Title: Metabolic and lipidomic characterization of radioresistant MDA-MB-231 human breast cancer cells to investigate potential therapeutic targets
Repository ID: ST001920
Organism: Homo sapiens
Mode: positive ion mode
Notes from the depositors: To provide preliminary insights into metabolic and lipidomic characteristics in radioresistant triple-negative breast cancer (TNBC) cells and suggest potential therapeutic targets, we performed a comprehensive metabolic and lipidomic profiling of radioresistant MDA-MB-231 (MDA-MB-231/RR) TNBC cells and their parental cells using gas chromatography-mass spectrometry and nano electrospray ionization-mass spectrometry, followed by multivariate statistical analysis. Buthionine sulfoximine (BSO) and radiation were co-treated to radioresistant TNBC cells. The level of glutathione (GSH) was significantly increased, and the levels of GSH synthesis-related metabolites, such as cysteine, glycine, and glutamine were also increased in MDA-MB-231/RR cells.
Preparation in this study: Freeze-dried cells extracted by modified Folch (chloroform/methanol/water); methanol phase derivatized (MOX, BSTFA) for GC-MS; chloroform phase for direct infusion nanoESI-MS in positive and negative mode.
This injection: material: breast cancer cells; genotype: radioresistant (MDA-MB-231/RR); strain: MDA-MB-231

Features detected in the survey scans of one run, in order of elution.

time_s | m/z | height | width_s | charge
40 | 910.2 | 2.0e4 | 4 | -
40 | 785.2 | 3.3e4 | 1 | -
40 | 704.4 | 2.7e4 | 5 | -
40 | 1033.5 | 2.4e4 | 12 | -
40 | 744.4 | 2.3e4 | 3 | -
40 | 1037.9 | 2.1e4 | 2 | -
40 | 706.6 | 2.1e4 | 3 | -
40 | 826.1 | 2.1e4 | 1 | -
40 | 730.8 | 2.0e4 | 1 | -
40 | 578.5 | 3.9e4 | 8 | -
40 | 816.8 | 3.8e4 | 15 | 1
40 | 733.5 | 3.6e4 | 7 | -
40 | 508.7 | 2.8e4 | 8 | -
40 | 812.0 | 2.3e4 | 1 | -
40 | 610.0 | 3.3e4 | 7 | -
40 | 564.4 | 2.3e4 | 3 | -
40 | 810.0 | 2.2e4 | 1 | -
40 | 677.2 | 2.1e4 | 9 | -
40 | 734.5 | 3.9e4 | 7 | -
40 | 782.5 | 3.1e4 | 6 | -
40 | 625.1 | 2.9e4 | 10 | -
40 | 825.0 | 2.3e4 | 11 | -
40 | 842.9 | 2.2e4 | 5 | 1
40 | 836.2 | 2.2e4 | 7 | -
40 | 1157.0 | 2.1e4 | 2 | -
40 | 532.2 | 3.4e4 | 8 | -
40 | 759.8 | 2.7e4 | 1 | -
40 | 835.0 | 2.5e4 | 7 | -
40 | 504.6 | 2.2e4 | 3 | -
40 | 624.6 | 2.2e4 | 4 | -
40 | 702.5 | 2.1e4 | 4 | -
40 | 748.3 | 2.0e4 | 8 | -
40 | 773.7 | 1.9e4 | 1 | -
41 | 789.4 | 3.8e4 | 1 | -
41 | 833.2 | 3.1e4 | 3 | -
41 | 798.5 | 2.5e4 | 10 | -
41 | 724.5 | 2.3e4 | 1 | -
41 | 944.0 | 2.3e4 | 3 | -
41 | 632.9 | 2.1e4 | 8 | -
41 | 685.2 | 2.8e4 | 3 | -
